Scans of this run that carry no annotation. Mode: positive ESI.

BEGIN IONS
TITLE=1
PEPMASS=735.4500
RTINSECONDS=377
113.0484 8
262.1780 8
319.2042 10
365.1295 11
371.0783 8
433.0612 9
437.2058 10
631.4027 9
689.4531 18
735.4523 100
END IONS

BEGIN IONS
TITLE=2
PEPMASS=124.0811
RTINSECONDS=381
81.0715 33
82.0651 43
83.0591 100
84.0456 86
97.0248 41
113.9609 41
END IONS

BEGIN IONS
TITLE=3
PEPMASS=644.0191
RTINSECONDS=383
160.9897 9
253.1001 6
318.1095 10
335.1736 8
337.0996 13
341.3122 7
502.2696 7
561.2846 8
592.0134 6
644.0117 100
END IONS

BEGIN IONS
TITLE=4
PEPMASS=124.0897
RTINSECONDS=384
79.0578 2
107.0588 1
124.0872 100
END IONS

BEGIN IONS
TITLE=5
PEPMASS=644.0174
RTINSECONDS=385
104.1065 7
173.0939 8
188.0980 14
197.9448 7
205.1254 9
310.1098 8
436.3219 7
484.8758 7
554.3000 7
644.0182 100
END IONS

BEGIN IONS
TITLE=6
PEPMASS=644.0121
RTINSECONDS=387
198.0770 5
257.9831 6
298.8475 6
299.1849 7
337.1048 15
390.9196 5
404.0205 5
537.9736 5
551.1132 5
644.0081 100
END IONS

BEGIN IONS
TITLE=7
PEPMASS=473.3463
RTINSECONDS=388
104.1064 9
133.9740 8
313.0280 7
337.1035 15
368.9214 7
419.7945 8
421.6714 7
466.2795 9
469.0361 8
473.3449 100
END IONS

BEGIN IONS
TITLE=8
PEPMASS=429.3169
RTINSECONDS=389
104.0079 8
149.0596 20
165.0948 17
218.0301 8
226.9529 8
263.1081 9
413.1783 8
427.2335 9
427.2945 8
429.3218 100
END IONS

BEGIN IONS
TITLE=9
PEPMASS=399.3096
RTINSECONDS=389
152.9474 8
173.1310 8
237.1089 9
339.2216 9
356.9908 15
387.0079 15
388.0367 10
397.1859 8
397.2929 11
399.3041 100
END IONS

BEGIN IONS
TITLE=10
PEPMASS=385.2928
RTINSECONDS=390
177.0199 9
189.0418 9
231.1046 8
231.9677 7
254.9816 8
275.0536 8
338.0211 7
346.1514 10
383.2031 7
385.2950 100
END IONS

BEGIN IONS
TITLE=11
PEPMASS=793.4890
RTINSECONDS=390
87.0432 14
213.1233 8
271.0439 8
347.0218 8
448.9893 8
457.0454 8
747.4690 15
747.5249 9
790.5769 9
793.4924 100
END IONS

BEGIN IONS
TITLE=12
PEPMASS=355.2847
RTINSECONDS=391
107.0306 4
111.1173 4
171.0331 5
203.0551 6
254.2404 5
293.1315 4
331.2925 6
332.2999 4
353.2771 7
355.2801 100
END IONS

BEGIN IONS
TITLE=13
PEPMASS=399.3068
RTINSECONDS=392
133.9637 7
237.1106 7
338.1048 5
346.9888 6
356.9818 7
366.9928 8
376.9904 13
389.0118 5
397.2967 5
399.3091 100
END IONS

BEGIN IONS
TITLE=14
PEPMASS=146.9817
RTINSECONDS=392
103.0482 3
105.0282 5
119.0787 4
121.9633 10
123.9634 100
123.9942 6
124.9602 4
130.0265 9
146.9802 34
END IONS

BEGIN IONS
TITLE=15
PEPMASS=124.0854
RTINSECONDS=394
83.0603 3
84.0447 3
84.9609 3
117.9581 2
124.0863 100
END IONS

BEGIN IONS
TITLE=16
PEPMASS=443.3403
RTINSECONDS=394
123.0422 7
145.0963 6
199.9735 8
213.9796 6
247.0848 6
354.0861 7
374.8939 6
410.1258 12
441.2043 10
443.3337 100
END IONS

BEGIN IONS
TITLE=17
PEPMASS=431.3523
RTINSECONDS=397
100.1145 12
151.0765 51
152.0756 11
204.1055 14
219.0099 11
221.0428 17
311.2930 13
373.0725 12
393.2327 14
431.3470 100
END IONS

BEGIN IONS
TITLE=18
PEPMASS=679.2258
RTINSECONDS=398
337.1035 54
338.1072 13
365.0572 3
365.1338 100
366.1462 17
367.1375 4
677.4073 4
END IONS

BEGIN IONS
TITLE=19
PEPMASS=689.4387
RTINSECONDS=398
168.1051 5
337.1048 100
338.1071 23
354.2187 4
377.1887 5
415.9073 6
422.9020 4
476.0090 4
643.4440 10
689.4360 13
END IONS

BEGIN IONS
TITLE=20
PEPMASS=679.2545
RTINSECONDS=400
337.1049 47
338.1101 6
365.1360 100
366.1377 14
END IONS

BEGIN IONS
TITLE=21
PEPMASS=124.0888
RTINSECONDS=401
82.0668 1
83.0596 3
84.0468 1
107.0610 2
108.0552 1
116.9694 1
124.0865 100
END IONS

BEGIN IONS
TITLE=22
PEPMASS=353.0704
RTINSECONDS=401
83.0568 82
86.0899 92
89.0629 84
137.1327 71
177.1068 66
189.1648 74
245.2316 92
307.9581 68
319.1859 82
351.2162 100
END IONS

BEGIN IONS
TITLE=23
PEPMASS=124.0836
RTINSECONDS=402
83.0578 2
84.0753 1
107.0567 2
116.9637 1
124.0864 100
END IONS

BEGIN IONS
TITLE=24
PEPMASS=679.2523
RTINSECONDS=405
337.1045 52
338.1070 15
365.1365 100
366.1373 33
677.3976 4
END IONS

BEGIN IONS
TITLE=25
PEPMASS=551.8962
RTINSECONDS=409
115.9662 57
117.0491 53
139.9828 65
291.2217 49
337.0964 65
338.0960 100
351.9116 49
390.9139 55
396.9423 73
443.1210 71
END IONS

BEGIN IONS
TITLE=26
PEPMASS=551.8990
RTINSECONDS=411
184.0746 27
215.0099 26
215.1429 100
244.1713 29
270.7065 27
286.9543 30
337.1067 47
338.1042 33
535.3276 39
549.6024 27
END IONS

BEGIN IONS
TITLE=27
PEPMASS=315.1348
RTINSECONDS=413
105.0330 11
149.0589 100
150.0638 13
END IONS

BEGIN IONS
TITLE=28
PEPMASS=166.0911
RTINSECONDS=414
83.0609 10
84.0422 5
84.9582 11
102.9717 6
110.0588 6
120.9659 5
124.0863 100
125.0820 18
125.9807 4
143.9949 9
END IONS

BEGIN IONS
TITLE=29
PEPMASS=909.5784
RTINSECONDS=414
169.0392 7
235.1230 6
808.9429 7
863.5687 14
864.5754 9
887.8655 9
905.4825 6
905.5910 6
906.6250 11
909.5831 100
END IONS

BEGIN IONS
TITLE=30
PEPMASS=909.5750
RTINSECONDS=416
87.0455 6
89.0502 5
337.1059 5
468.1565 6
519.2185 6
559.0082 6
648.2969 5
863.5632 5
905.6310 13
909.5760 100
END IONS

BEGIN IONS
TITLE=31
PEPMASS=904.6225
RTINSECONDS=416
87.0422 54
142.0309 19
203.1246 27
227.1451 23
307.0704 24
371.0326 29
805.5193 40
863.5457 19
864.5712 35
904.6174 100
END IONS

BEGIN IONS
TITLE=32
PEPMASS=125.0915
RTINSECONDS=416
82.9854 100
83.0604 67
84.9583 72
100.9427 50
116.9705 47
END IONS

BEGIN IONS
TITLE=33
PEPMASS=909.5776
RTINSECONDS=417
135.0041 6
183.0651 7
226.1173 6
293.2487 7
805.5328 6
863.5652 11
905.6175 7
906.6163 11
907.6446 6
909.5807 100
END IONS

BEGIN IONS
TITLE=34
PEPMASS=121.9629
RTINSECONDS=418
81.0450 5
95.0462 9
98.9862 6
99.9489 5
121.9660 100
END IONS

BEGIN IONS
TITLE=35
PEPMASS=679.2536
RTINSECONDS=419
337.1039 39
338.1096 7
365.1366 100
366.1375 25
367.1427 6
677.4807 7
END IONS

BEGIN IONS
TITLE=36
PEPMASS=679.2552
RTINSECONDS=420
337.1041 31
338.1087 7
365.1367 100
366.1398 15
367.1421 5
END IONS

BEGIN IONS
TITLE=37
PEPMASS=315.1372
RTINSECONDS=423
105.0331 12
149.0595 100
150.0655 14
END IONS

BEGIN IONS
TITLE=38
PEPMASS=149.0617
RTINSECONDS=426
105.0004 3
105.0329 42
122.9632 3
123.9577 7
124.9684 3
149.0597 100
END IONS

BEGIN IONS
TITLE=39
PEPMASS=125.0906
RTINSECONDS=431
84.9628 80
116.9708 100
END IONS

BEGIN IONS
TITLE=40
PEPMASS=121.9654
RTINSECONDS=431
99.9498 6
121.9656 100
END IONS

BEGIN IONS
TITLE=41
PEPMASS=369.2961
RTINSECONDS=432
156.1036 9
195.9701 9
212.9745 7
221.0137 12
245.0168 8
323.8294 8
325.8634 8
339.2074 9
367.1438 25
369.2977 100
END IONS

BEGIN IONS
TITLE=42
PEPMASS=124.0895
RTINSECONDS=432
83.0583 1
84.0453 2
90.9481 1
116.9700 1
124.0869 100
END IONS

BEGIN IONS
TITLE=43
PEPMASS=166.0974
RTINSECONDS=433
84.0426 8
107.0561 9
120.0762 7
121.0788 11
124.0878 100
125.0733 10
136.0870 6
147.1187 7
149.0792 10
166.0971 83
END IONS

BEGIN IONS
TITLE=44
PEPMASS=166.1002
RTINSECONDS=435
81.0322 5
82.9455 4
120.0774 4
123.0672 4
124.0861 54
125.0711 14
149.0472 4
149.0673 7
150.0641 5
166.0983 100
END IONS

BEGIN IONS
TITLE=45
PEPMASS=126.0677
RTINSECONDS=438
83.0588 16
84.0439 12
84.9573 11
86.0945 14
107.0504 15
116.9726 21
124.0753 8
126.0661 100
END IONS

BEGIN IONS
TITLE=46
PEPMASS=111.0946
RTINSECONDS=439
87.0042 16
88.0047 9
96.0110 52
97.0090 100
97.0884 8
100.0099 8
105.0170 12
106.0134 24
108.0153 10
109.0209 23
END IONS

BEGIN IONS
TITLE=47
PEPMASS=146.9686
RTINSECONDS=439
104.0444 6
105.0332 5
123.9634 100
133.9606 10
142.0244 3
END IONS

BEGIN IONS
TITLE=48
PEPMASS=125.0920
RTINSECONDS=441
83.0632 45
84.0457 100
84.0787 16
84.9582 18
107.0604 23
108.0432 15
116.9695 21
END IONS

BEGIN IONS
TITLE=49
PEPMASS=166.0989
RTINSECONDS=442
84.9501 3
120.9818 3
124.0854 45
125.0901 4
126.0657 5
142.9568 3
147.0882 5
148.0893 9
166.0986 100
END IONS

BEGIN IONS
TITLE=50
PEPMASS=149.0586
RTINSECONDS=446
80.9474 2
105.0327 23
120.9868 4
123.0902 3
123.9617 2
133.0763 4
149.0594 100
END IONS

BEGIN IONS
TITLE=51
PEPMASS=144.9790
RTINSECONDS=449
104.0453 5
121.9654 100
122.9697 4
123.9655 4
131.9617 11
144.9812 19
END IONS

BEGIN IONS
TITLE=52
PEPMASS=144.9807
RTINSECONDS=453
104.0463 6
121.9657 100
123.9611 5
131.9611 15
144.9809 29
END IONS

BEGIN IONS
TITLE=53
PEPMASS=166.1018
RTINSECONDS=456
80.9455 4
83.0627 3
107.0616 8
120.0826 4
124.0860 100
125.0780 7
126.0669 4
136.0841 5
143.0168 4
148.0865 13
END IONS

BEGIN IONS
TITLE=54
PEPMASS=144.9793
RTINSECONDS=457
104.0442 4
121.9659 100
123.9634 4
131.9607 15
144.9817 38
END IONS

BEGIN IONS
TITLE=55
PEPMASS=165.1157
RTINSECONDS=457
83.0635 5
105.0328 12
107.0590 5
123.0557 5
124.0872 100
125.0789 7
148.0519 5
148.0702 7
148.0878 8
165.1157 40
END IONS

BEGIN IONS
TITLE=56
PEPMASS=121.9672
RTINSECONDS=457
82.0661 8
103.9536 4
108.9587 6
121.9664 100
END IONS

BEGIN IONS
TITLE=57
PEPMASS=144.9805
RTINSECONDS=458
121.9657 100
123.9605 3
131.9628 11
144.9821 19
END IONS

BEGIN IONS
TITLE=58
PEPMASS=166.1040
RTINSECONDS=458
82.9257 7
84.0442 20
107.0910 6
123.0902 6
124.0875 100
124.1296 8
125.0700 7
125.0844 18
149.0776 10
151.0113 5
END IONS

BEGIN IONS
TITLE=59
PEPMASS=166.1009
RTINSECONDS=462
83.0603 5
84.9589 5
107.0544 5
124.0866 100
125.0615 6
125.0813 12
126.0676 4
148.0917 12
150.0552 4
164.0847 4
END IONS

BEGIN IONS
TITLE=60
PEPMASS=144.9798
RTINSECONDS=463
104.0458 5
121.9659 100
123.9647 7
131.9609 11
144.9815 26
END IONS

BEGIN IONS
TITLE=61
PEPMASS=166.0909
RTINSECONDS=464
84.0436 12
93.0697 5
107.0587 5
108.0044 4
123.1140 5
124.0858 100
125.0872 25
137.0889 6
148.0817 5
150.0566 5
END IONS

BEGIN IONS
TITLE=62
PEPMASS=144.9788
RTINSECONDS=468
121.9659 100
123.9642 5
131.9608 11
144.9822 36
END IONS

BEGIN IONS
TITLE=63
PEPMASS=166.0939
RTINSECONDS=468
84.9585 5
107.0573 5
108.0664 7
124.0855 99
125.0891 7
126.0738 4
142.9687 5
147.0993 9
148.0877 12
166.0966 100
END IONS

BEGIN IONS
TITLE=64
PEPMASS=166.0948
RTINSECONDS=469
81.0450 3
85.0418 4
103.9699 5
108.0537 3
124.0869 100
125.0846 12
126.0882 4
148.0847 12
149.0824 4
166.0976 96
END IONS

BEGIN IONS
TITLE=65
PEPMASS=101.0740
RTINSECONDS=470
84.0432 4
84.0878 5
98.0075 5
101.0717 100
END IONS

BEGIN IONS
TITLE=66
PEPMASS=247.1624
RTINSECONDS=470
124.0864 100
125.0896 5
188.0813 6
189.1203 6
190.1002 5
206.1354 9
221.1514 8
230.1402 10
232.0786 8
247.1626 16
END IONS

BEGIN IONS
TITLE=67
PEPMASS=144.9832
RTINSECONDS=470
121.9657 100
123.9640 4
131.9606 11
144.9809 34
END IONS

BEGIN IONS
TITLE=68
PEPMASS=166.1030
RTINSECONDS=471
80.9509 5
106.0650 5
107.0549 5
124.0475 5
124.0863 100
125.0865 14
126.0775 5
147.8372 5
148.0842 15
162.0039 6
END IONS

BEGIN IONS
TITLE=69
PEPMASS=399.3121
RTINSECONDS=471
285.0565 9
312.8396 10
337.1044 11
346.9846 10
378.0052 29
379.3221 10
383.2260 10
397.1479 9
397.3318 24
399.3074 100
END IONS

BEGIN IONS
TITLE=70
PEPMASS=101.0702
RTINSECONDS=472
83.0891 7
101.0701 100
END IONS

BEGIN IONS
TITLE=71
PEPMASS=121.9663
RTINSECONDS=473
120.0803 4
121.9649 100
END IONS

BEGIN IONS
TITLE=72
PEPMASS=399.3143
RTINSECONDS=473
118.9647 41
135.0022 56
215.0967 73
228.1444 37
271.1925 37
278.9384 37
367.1640 41
368.0039 50
376.9951 45
378.0149 100
END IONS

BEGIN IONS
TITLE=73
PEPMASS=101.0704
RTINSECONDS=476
83.0870 11
101.0713 100
END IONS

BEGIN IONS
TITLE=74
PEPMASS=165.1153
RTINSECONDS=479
83.0587 12
84.0430 5
107.0590 10
123.0950 6
124.0858 100
125.0812 9
147.0946 6
148.0882 6
149.1069 5
165.1118 32
END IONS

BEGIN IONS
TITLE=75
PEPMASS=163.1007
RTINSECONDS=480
105.0342 31
107.0713 8
120.0565 6
136.0873 6
146.0721 9
163.0989 100
END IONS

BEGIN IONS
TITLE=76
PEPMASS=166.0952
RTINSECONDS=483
81.0466 5
83.0601 11
84.0459 3
107.0614 5
124.0442 4
124.0864 95
125.0794 10
136.0905 4
148.0859 5
166.0987 100
END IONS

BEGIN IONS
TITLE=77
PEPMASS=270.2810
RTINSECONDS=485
124.0882 25
135.0017 30
148.0858 22
190.0443 24
200.0941 30
210.2249 23
212.8805 30
213.1221 30
230.1379 100
253.2006 21
END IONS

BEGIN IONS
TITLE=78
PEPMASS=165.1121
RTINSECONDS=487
83.0637 9
84.0451 12
107.0578 14
122.0663 7
124.0608 6
124.0863 100
125.0797 20
148.0833 20
150.0603 4
165.1110 66
END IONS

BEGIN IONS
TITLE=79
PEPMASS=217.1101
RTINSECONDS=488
80.9474 100
90.9801 85
121.0974 59
132.9872 65
152.1081 91
172.0656 68
175.1396 65
176.0878 100
END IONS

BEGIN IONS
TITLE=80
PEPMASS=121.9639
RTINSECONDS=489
107.1265 9
111.0080 13
121.9656 100
END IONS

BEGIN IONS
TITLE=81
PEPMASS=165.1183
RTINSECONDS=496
83.0485 5
93.8701 4
107.0862 4
118.9627 5
124.0269 8
124.0874 100
125.0751 11
137.1160 8
146.9515 5
148.0847 28
END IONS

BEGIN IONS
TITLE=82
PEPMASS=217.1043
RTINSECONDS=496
80.9489 18
133.9142 4
188.0981 5
198.1143 7
217.1068 100
END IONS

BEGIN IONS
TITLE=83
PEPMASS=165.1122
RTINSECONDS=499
82.0677 5
107.0623 7
120.0096 5
123.0951 6
124.0863 100
125.0811 15
147.0560 10
148.0853 13
149.0829 9
165.1114 57
END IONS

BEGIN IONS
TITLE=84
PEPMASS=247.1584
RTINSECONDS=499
80.9493 5
124.0868 100
125.0838 11
135.0537 4
147.0531 5
149.0925 4
150.0620 4
180.9733 4
189.1053 4
227.9850 4
END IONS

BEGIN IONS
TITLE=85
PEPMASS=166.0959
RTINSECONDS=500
83.0598 4
109.0836 4
123.8915 3
124.0876 100
125.0696 6
125.0887 7
127.8344 3
148.0890 6
148.1183 4
166.0981 81
END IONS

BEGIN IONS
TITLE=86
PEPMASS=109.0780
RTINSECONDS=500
98.9470 100
END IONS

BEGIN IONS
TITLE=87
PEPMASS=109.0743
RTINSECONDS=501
97.9516 7
98.9517 6
109.0758 100
END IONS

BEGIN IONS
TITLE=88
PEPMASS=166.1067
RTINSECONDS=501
85.0333 3
109.0463 3
124.0874 100
125.0823 15
136.1014 4
148.0847 4
END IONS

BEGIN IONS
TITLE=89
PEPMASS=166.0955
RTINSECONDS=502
81.0454 3
83.0583 4
84.0420 4
107.0606 6
124.0872 80
125.0732 11
148.0860 8
166.0990 100
END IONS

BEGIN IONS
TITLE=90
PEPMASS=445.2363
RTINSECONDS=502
169.1618 11
210.0928 12
284.1685 9
315.0927 15
399.2416 17
443.2239 17
443.2951 13
443.3340 31
443.3712 18
445.2386 100
END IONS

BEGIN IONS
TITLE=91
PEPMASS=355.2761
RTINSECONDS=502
89.0620 61
210.9792 55
225.8877 51
226.9537 71
230.1373 100
237.1207 51
271.1181 49
296.1730 59
311.1873 59
353.3795 63
END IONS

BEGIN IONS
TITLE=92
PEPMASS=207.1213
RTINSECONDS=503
82.9485 9
124.0910 18
126.0597 7
133.9581 10
149.0736 15
150.0694 10
164.0672 10
165.1144 39
166.1185 19
207.1221 100
END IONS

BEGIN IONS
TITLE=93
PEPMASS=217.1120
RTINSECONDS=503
80.9478 30
82.9405 29
84.0657 28
90.9761 100
117.0712 28
132.0802 31
139.0786 42
160.0872 65
176.0820 26
177.1136 54
END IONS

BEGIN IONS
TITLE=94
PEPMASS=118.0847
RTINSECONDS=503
94.9424 5
118.0869 100
END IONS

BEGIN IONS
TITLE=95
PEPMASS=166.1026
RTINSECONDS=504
82.0654 6
83.0631 5
84.0437 9
107.0629 10
124.0868 71
125.0824 10
127.0792 2
148.0851 9
149.0734 5
166.0989 100
END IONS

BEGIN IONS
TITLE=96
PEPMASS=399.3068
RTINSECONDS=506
80.9479 8
177.9748 8
184.8750 8
197.0817 8
226.9568 10
263.9581 10
336.7665 11
397.2925 12
397.3287 8
399.3094 100
END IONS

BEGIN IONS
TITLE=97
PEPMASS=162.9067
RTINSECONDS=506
83.0600 66
103.8976 100
105.0370 68
110.0765 71
121.0492 58
122.0713 58
123.0799 76
124.0879 82
134.0785 66
145.0787 71
END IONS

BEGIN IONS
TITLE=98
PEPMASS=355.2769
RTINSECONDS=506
90.9788 51
103.0608 62
114.0953 77
121.0585 51
121.0798 64
163.0102 57
210.0911 51
235.0047 53
252.1764 62
353.2000 100
END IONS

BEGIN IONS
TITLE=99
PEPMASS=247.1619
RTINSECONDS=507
96.0504 4
124.0870 100
148.0860 4
165.1130 11
180.0826 3
187.1236 3
190.0234 4
202.1643 4
206.1111 4
206.1468 4
END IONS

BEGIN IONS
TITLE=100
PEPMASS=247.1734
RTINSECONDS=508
104.0108 4
124.0388 4
124.0880 100
125.0897 13
148.0822 5
204.1246 4
205.1007 4
206.1358 8
207.1354 4
229.0684 5
END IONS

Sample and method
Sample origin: Homo sapiens
Mass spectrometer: impact
Method: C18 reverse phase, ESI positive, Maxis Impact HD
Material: feces
Time: day 24
Extract: ethanol-water (9:1)
Clinical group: healthy
Title: Malawi Legume Study
